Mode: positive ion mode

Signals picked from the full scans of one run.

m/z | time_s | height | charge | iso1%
555.557 | 928 | 2.7e1 | - | -
570.589 | 928 | 1.5e1 | - | -
576.542 | 929 | 5.5e1 | 1 | 53
146.979 | 929 | 4.0e1 | - | -
624.643 | 929 | 2.8e1 | - | -
637.644 | 929 | 2.0e1 | - | -
645.605 | 929 | 1.7e1 | - | -
357.257 | 929 | 1.4e1 | - | -
542.573 | 929 | 1.4e1 | - | -
634.620 | 929 | 4.2e1 | - | -
551.530 | 929 | 3.4e1 | - | -
614.558 | 929 | 2.9e1 | - | -
110.517 | 929 | 1.0e1 | - | -
590.562 | 930 | 4.6e1 | - | -
596.602 | 930 | 4.1e1 | - | -
508.476 | 930 | 3.5e1 | - | -
546.496 | 930 | 2.9e1 | - | -
659.623 | 930 | 1.4e1 | - | -
242.884 | 930 | 1.1e1 | - | -
562.530 | 931 | 5.9e1 | - | -
508.491 | 931 | 4.0e1 | - | -
142.987 | 931 | 3.7e1 | - | -
167.988 | 931 | 1.7e1 | - | -
612.550 | 931 | 1.6e1 | - | -
538.534 | 931 | 6.1e1 | - | -
223.985 | 931 | 6.1e1 | - | -
510.497 | 931 | 5.1e1 | - | -
622.619 | 931 | 4.6e1 | - | -
662.658 | 931 | 3.7e1 | - | -
579.570 | 931 | 3.2e1 | - | -
523.496 | 931 | 3.1e1 | - | -
567.568 | 931 | 2.8e1 | - | -
385.300 | 931 | 1.6e1 | - | -
604.578 | 932 | 5.4e1 | - | -
602.567 | 932 | 3.6e1 | - | -
498.501 | 932 | 3.6e1 | - | -
644.610 | 932 | 3.1e1 | - | -
480.448 | 932 | 2.9e1 | - | -
484.482 | 932 | 2.5e1 | - | -
114.015 | 932 | 2.3e1 | - | -
572.508 | 932 | 2.2e1 | - | -
156.993 | 932 | 2.0e1 | - | -
671.618 | 932 | 1.2e1 | - | -
687.675 | 932 | 1.5e1 | - | -
274.895 | 932 | 1.1e1 | - | -
554.564 | 933 | 5.8e1 | - | -
115.966 | 933 | 5.2e1 | - | -
165.993 | 933 | 4.8e1 | - | -
100.958 | 933 | 2.5e1 | - | -
163.990 | 933 | 1.7e1 | - | -
110.973 | 933 | 1.1e1 | - | -
600.546 | 933 | 2.5e1 | - | -
531.455 | 933 | 1.3e1 | - | -
650.646 | 934 | 3.6e1 | - | -
581.575 | 934 | 2.5e1 | - | -
509.474 | 934 | 1.8e1 | - | -
224.986 | 934 | 1.7e1 | - | -
165.989 | 934 | 3.9e1 | - | -
630.597 | 934 | 3.4e1 | - | -
624.627 | 934 | 3.0e1 | - | -
614.547 | 934 | 2.7e1 | - | -
103.962 | 934 | 2.0e1 | - | -
675.657 | 934 | 1.7e1 | - | -
562.527 | 935 | 5.8e1 | - | -
574.528 | 935 | 4.5e1 | - | -
534.496 | 935 | 4.2e1 | - | -
591.568 | 935 | 3.5e1 | - | -
621.609 | 935 | 3.0e1 | - | -
619.580 | 935 | 2.9e1 | - | -
313.906 | 935 | 2.5e1 | - | -
504.451 | 935 | 2.3e1 | - | -
547.492 | 935 | 1.9e1 | - | -
634.615 | 935 | 4.6e1 | - | -
520.480 | 935 | 3.4e1 | - | -
539.535 | 935 | 2.9e1 | - | -
511.501 | 935 | 2.3e1 | - | -
521.488 | 935 | 2.2e1 | - | -
302.891 | 935 | 2.1e1 | - | -
156.985 | 935 | 2.1e1 | - | -
649.645 | 935 | 2.1e1 | - | -
598.613 | 935 | 1.8e1 | - | -
707.484 | 935 | 1.2e1 | - | -
186.980 | 936 | 5.3e1 | - | -
508.484 | 936 | 3.7e1 | - | -
146.982 | 936 | 3.3e1 | - | -
665.664 | 936 | 1.9e1 | - | -
154.970 | 936 | 1.5e1 | - | -
113.514 | 936 | 1.2e1 | - | -
622.629 | 937 | 4.5e1 | - | -
565.550 | 937 | 3.6e1 | - | -
616.575 | 937 | 3.6e1 | - | -
678.654 | 937 | 3.0e1 | - | -
286.904 | 937 | 2.9e1 | - | -
670.626 | 937 | 1.8e1 | - | -
109.519 | 937 | 1.3e1 | - | -
540.547 | 937 | 5.6e1 | - | -
640.569 | 937 | 1.9e1 | - | -
454.802 | 937 | 1.4e1 | - | -
672.633 | 938 | 3.4e1 | - | -
532.486 | 938 | 3.4e1 | - | -
586.529 | 938 | 3.2e1 | - | -
553.557 | 938 | 3.0e1 | - | -
686.660 | 938 | 2.9e1 | - | -
662.663 | 938 | 2.7e1 | - | -
611.614 | 938 | 1.8e1 | - | -
590.562 | 938 | 5.9e1 | - | -
568.570 | 938 | 5.7e1 | - | -
618.593 | 938 | 5.3e1 | 1 | 38
284.907 | 938 | 4.2e1 | - | -
567.568 | 938 | 2.9e1 | - | -
623.620 | 938 | 2.8e1 | - | -
137.963 | 938 | 2.8e1 | - | -
647.620 | 938 | 2.1e1 | - | -
556.583 | 938 | 2.0e1 | - | -
657.620 | 938 | 1.3e1 | - | -
510.492 | 939 | 5.6e1 | - | -
606.588 | 939 | 5.6e1 | - | -
568.580 | 939 | 4.7e1 | - | -
470.475 | 939 | 2.4e1 | - | -
690.695 | 939 | 2.1e1 | - | -
927.223 | 939 | 2.1e1 | - | -
541.558 | 939 | 2.1e1 | - | -
136.021 | 939 | 1.3e1 | - | -
560.522 | 940 | 3.6e1 | - | -
165.991 | 940 | 3.2e1 | - | -
525.516 | 940 | 3.1e1 | - | -
690.684 | 940 | 1.8e1 | - | -
401.281 | 940 | 1.7e1 | - | -
524.522 | 940 | 5.6e1 | - | -
494.463 | 940 | 3.4e1 | - | -
182.193 | 940 | 2.8e1 | - | -
702.668 | 940 | 1.9e1 | - | -
441.325 | 940 | 1.6e1 | - | -
167.988 | 940 | 1.3e1 | - | -
548.517 | 941 | 5.6e1 | - | -
660.635 | 941 | 3.1e1 | 1 | 55
527.529 | 941 | 1.6e1 | - | -
125.974 | 941 | 1.1e1 | - | -
453.783 | 941 | 3.6e1 | - | -
648.631 | 941 | 3.5e1 | - | -
609.623 | 941 | 2.9e1 | - | -
697.653 | 941 | 1.3e1 | - | -
170.101 | 941 | 1.2e1 | - | -
622.623 | 942 | 5.9e1 | - | -
593.576 | 942 | 3.3e1 | - | -
716.200 | 942 | 1.2e1 | - | -
407.327 | 942 | 4.2e1 | - | -
624.646 | 942 | 4.2e1 | - | -
555.564 | 942 | 3.8e1 | - | -
482.460 | 942 | 2.6e1 | - | -
591.569 | 942 | 2.4e1 | - | -
684.636 | 942 | 2.2e1 | - | -
528.544 | 942 | 1.7e1 | - | -
562.531 | 943 | 5.2e1 | 1 | 45
142.988 | 943 | 3.4e1 | - | -
551.539 | 943 | 2.7e1 | - | -
468.453 | 943 | 2.7e1 | - | -
558.504 | 943 | 2.7e1 | - | -
470.467 | 943 | 2.6e1 | - | -
617.573 | 943 | 2.5e1 | - | -
507.263 | 943 | 2.1e1 | - | -
114.015 | 943 | 1.9e1 | - | -
575.540 | 943 | 1.7e1 | - | -
533.484 | 943 | 1.6e1 | - | -
284.909 | 943 | 3.2e1 | - | -
597.605 | 943 | 2.4e1 | - | -
589.549 | 943 | 2.3e1 | - | -
677.695 | 943 | 1.7e1 | - | -
117.960 | 943 | 1.4e1 | - | -
505.439 | 943 | 1.3e1 | - | -
608.609 | 944 | 5.1e1 | - | -
546.502 | 944 | 3.7e1 | - | -
763.463 | 944 | 2.8e1 | - | -
652.654 | 944 | 2.8e1 | - | -
504.442 | 944 | 2.4e1 | - | -
466.438 | 944 | 1.7e1 | - | -
545.477 | 944 | 1.3e1 | - | -
630.586 | 944 | 4.5e1 | - | -
581.586 | 944 | 3.6e1 | - | -
520.474 | 944 | 3.2e1 | - | -
567.559 | 944 | 3.1e1 | - | -
525.513 | 944 | 3.1e1 | - | -
241.884 | 944 | 2.7e1 | - | -
674.659 | 944 | 2.4e1 | - | -
678.679 | 944 | 2.2e1 | - | -
182.190 | 944 | 2.0e1 | - | -
556.567 | 944 | 1.9e1 | - | -
494.804 | 944 | 1.9e1 | - | -
456.456 | 944 | 1.3e1 | - | -
694.722 | 944 | 1.1e1 | - | -
608.599 | 945 | 6.0e1 | - | -
604.582 | 945 | 5.8e1 | - | -
594.591 | 945 | 5.5e1 | - | -
568.573 | 945 | 5.4e1 | - | -
582.587 | 945 | 5.3e1 | - | -
284.914 | 945 | 4.4e1 | - | -
630.596 | 945 | 3.8e1 | - | -
663.645 | 945 | 2.9e1 | - | -
573.519 | 945 | 1.4e1 | - | -
657.611 | 945 | 1.2e1 | - | -
170.097 | 945 | 1.1e1 | - | -
588.547 | 945 | 4.8e1 | - | -
633.611 | 945 | 2.8e1 | - | -
478.433 | 945 | 1.8e1 | - | -
156.989 | 945 | 1.4e1 | - | -
712.656 | 945 | 1.2e1 | - | -
574.533 | 946 | 4.7e1 | - | -
551.532 | 946 | 3.0e1 | - | -
484.486 | 946 | 2.7e1 | - | -
570.577 | 946 | 2.5e1 | - | -
603.558 | 946 | 2.3e1 | - | -
524.520 | 946 | 5.8e1 | - | -
565.546 | 946 | 4.5e1 | - | -
664.674 | 946 | 3.5e1 | - | -
563.527 | 946 | 3.1e1 | - | -
651.652 | 946 | 2.8e1 | - | -
688.675 | 946 | 2.4e1 | - | -
587.523 | 946 | 2.2e1 | - | -
629.554 | 946 | 1.8e1 | - | -
583.599 | 946 | 1.8e1 | - | -
413.268 | 946 | 1.8e1 | - | -
136.015 | 946 | 1.2e1 | - | -
355.276 | 946 | 1.0e1 | - | -
562.525 | 947 | 4.9e1 | - | -
632.609 | 947 | 4.4e1 | - | -
567.552 | 947 | 4.1e1 | - | -
482.469 | 947 | 3.4e1 | - | -
471.365 | 947 | 1.3e1 | - | -
662.651 | 947 | 4.7e1 | - | -
616.575 | 947 | 4.2e1 | - | -
496.475 | 947 | 3.8e1 | - | -
520.484 | 947 | 3.7e1 | - | -
676.675 | 947 | 3.3e1 | - | -
615.540 | 947 | 1.8e1 | - | -
102.090 | 947 | 1.2e1 | - | -
481.457 | 947 | 1.2e1 | - | -
620.607 | 948 | 5.8e1 | - | -
554.552 | 948 | 5.5e1 | 1 | 47
512.525 | 948 | 3.4e1 | - | -
642.591 | 948 | 2.9e1 | - | -
639.652 | 948 | 1.8e1 | - | -
677.656 | 948 | 1.8e1 | - | -
689.667 | 948 | 1.6e1 | - | -
632.419 | 948 | 1.4e1 | - | -
730.710 | 948 | 1.1e1 | - | -
506.463 | 948 | 3.1e1 | - | -
541.552 | 948 | 2.7e1 | - | -
635.635 | 948 | 2.6e1 | - | -
511.497 | 948 | 2.3e1 | - | -
480.436 | 948 | 2.2e1 | - | -
682.619 | 948 | 2.0e1 | - | -
424.362 | 948 | 1.5e1 | - | -
576.545 | 949 | 6.1e1 | 1 | 49
539.538 | 949 | 3.1e1 | - | -
182.191 | 949 | 3.0e1 | - | -
672.632 | 949 | 2.8e1 | - | -
357.259 | 949 | 2.4e1 | - | -
478.443 | 949 | 1.7e1 | - | -
493.455 | 949 | 1.1e1 | - | -
596.610 | 949 | 4.8e1 | - | -
624.633 | 949 | 4.4e1 | - | -
470.465 | 949 | 2.5e1 | - | -
561.510 | 949 | 2.2e1 | - | -
568.578 | 950 | 6.2e1 | - | -
674.650 | 950 | 3.8e1 | - | -
700.667 | 950 | 2.7e1 | - | -
165.989 | 950 | 2.3e1 | - | -
609.613 | 950 | 2.2e1 | - | -
524.514 | 950 | 6.0e1 | - | -
560.515 | 950 | 4.8e1 | - | -
638.641 | 950 | 4.1e1 | - | -
556.574 | 950 | 2.9e1 | - | -
547.496 | 950 | 2.2e1 | - | -
582.595 | 951 | 5.5e1 | - | -
548.520 | 951 | 5.2e1 | 1 | 47
588.551 | 951 | 5.1e1 | - | -
533.473 | 951 | 2.6e1 | - | -
136.020 | 951 | 1.4e1 | - | -
223.985 | 951 | 5.2e1 | - | -
670.624 | 951 | 2.8e1 | - | -
532.478 | 951 | 2.5e1 | - | -
587.531 | 951 | 2.3e1 | - | -
649.650 | 951 | 2.1e1 | - | -
443.337 | 951 | 1.9e1 | - | -
780.619 | 951 | 1.7e1 | - | -
171.148 | 951 | 1.0e1 | - | -
567.556 | 952 | 4.1e1 | - | -
650.661 | 952 | 4.1e1 | - | -
676.662 | 952 | 3.2e1 | - | -
494.469 | 952 | 3.1e1 | - | -
654.598 | 952 | 2.4e1 | - | -
114.014 | 952 | 1.5e1 | - | -
707.492 | 952 | 1.2e1 | - | -
186.977 | 952 | 4.4e1 | - | -
670.614 | 952 | 3.0e1 | - | -
542.557 | 952 | 2.6e1 | - | -
643.588 | 952 | 2.2e1 | - | -
165.995 | 952 | 2.2e1 | - | -
113.961 | 952 | 1.9e1 | - | -
558.498 | 952 | 1.8e1 | - | -
718.690 | 952 | 1.5e1 | - | -
302.895 | 952 | 1.5e1 | - | -
534.496 | 953 | 5.0e1 | - | -
610.611 | 953 | 4.0e1 | - | -
528.536 | 953 | 2.2e1 | - | -
484.370 | 953 | 1.8e1 | - | -
596.604 | 953 | 5.3e1 | - | -
658.622 | 953 | 3.6e1 | - | -
499.518 | 953 | 1.1e1 | - | -
795.530 | 953 | 1.1e1 | - | -
591.551 | 954 | 3.4e1 | - | -
551.525 | 954 | 3.3e1 | - | -
498.502 | 954 | 3.0e1 | - | -
589.540 | 954 | 2.6e1 | - | -
617.588 | 954 | 2.6e1 | - | -
663.670 | 954 | 2.3e1 | - | -
401.290 | 954 | 2.2e1 | - | -
286.910 | 954 | 2.2e1 | - | -
688.659 | 954 | 2.1e1 | - | -
527.523 | 954 | 2.0e1 | - | -
616.575 | 954 | 5.6e1 | - | -
602.564 | 954 | 5.1e1 | - | -
660.635 | 954 | 4.2e1 | - | -
662.645 | 954 | 3.8e1 | - | -
690.673 | 954 | 2.5e1 | - | -
649.629 | 954 | 2.5e1 | - | -
335.273 | 954 | 1.2e1 | - | -
621.609 | 955 | 3.4e1 | - | -
546.501 | 955 | 3.1e1 | - | -
518.480 | 955 | 1.6e1 | - | -
582.583 | 955 | 5.1e1 | - | -
526.520 | 955 | 4.2e1 | - | -
581.584 | 955 | 3.9e1 | - | -
600.550 | 955 | 3.2e1 | - | -
647.622 | 955 | 2.8e1 | - | -
241.888 | 955 | 2.6e1 | - | -
102.128 | 955 | 2.2e1 | - | -
574.534 | 956 | 3.9e1 | - | -
694.703 | 956 | 1.7e1 | - | -
223.992 | 956 | 5.4e1 | - | -
624.635 | 956 | 5.0e1 | - | -
623.629 | 956 | 3.3e1 | - | -
678.669 | 956 | 2.9e1 | - | -
664.676 | 956 | 2.4e1 | - | -
673.654 | 956 | 1.1e1 | - | -
146.981 | 957 | 3.8e1 | - | -
619.587 | 957 | 3.4e1 | - | -
284.912 | 957 | 2.6e1 | - | -
385.295 | 957 | 2.5e1 | - | -
684.644 | 957 | 1.9e1 | - | -
598.498 | 957 | 1.6e1 | - | -
716.697 | 957 | 1.6e1 | - | -
105.958 | 957 | 1.6e1 | - | -
692.716 | 957 | 1.6e1 | - | -
391.267 | 957 | 1.2e1 | - | -
550.524 | 957 | 6.3e1 | - | -
186.982 | 957 | 4.2e1 | - | -
644.603 | 957 | 3.3e1 | - | -
453.785 | 957 | 3.1e1 | - | -
628.572 | 957 | 3.1e1 | - | -
665.671 | 957 | 2.2e1 | - | -
663.666 | 957 | 1.8e1 | - | -
606.588 | 958 | 6.1e1 | - | -
553.553 | 958 | 3.3e1 | - | -
649.642 | 958 | 3.1e1 | - | -
537.515 | 958 | 2.5e1 | - | -
103.958 | 958 | 2.5e1 | - | -
603.560 | 958 | 2.4e1 | - | -
523.494 | 958 | 1.9e1 | - | -
646.631 | 958 | 4.8e1 | 1 | 54
656.600 | 958 | 2.7e1 | - | -
645.605 | 958 | 2.3e1 | - | -
643.594 | 958 | 2.2e1 | - | -
700.665 | 958 | 1.9e1 | - | -
101.007 | 958 | 1.7e1 | - | -
519.476 | 958 | 1.6e1 | - | -
675.650 | 958 | 1.5e1 | - | -
679.685 | 958 | 1.3e1 | - | -
621.400 | 958 | 1.0e1 | - | -
140.994 | 959 | 5.0e1 | - | -
539.530 | 959 | 3.8e1 | - | -
504.456 | 959 | 1.5e1 | - | -
486.494 | 959 | 1.3e1 | - | -
101.968 | 959 | 1.1e1 | - | -
650.653 | 959 | 5.2e1 | 1 | 57
630.594 | 959 | 4.5e1 | - | -
637.645 | 959 | 2.5e1 | - | -
694.674 | 959 | 1.8e1 | - | -
627.542 | 959 | 1.4e1 | - | -
726.672 | 959 | 1.4e1 | - | -
618.595 | 960 | 5.8e1 | - | -
610.620 | 960 | 4.3e1 | - | -
586.531 | 960 | 3.2e1 | - | -
542.567 | 960 | 2.7e1 | - | -
165.992 | 960 | 2.4e1 | - | -
704.692 | 960 | 2.1e1 | - | -
327.239 | 960 | 1.3e1 | - | -
555.571 | 960 | 2.3e1 | - | -
666.684 | 960 | 2.3e1 | - | -
620.603 | 961 | 6.1e1 | - | -
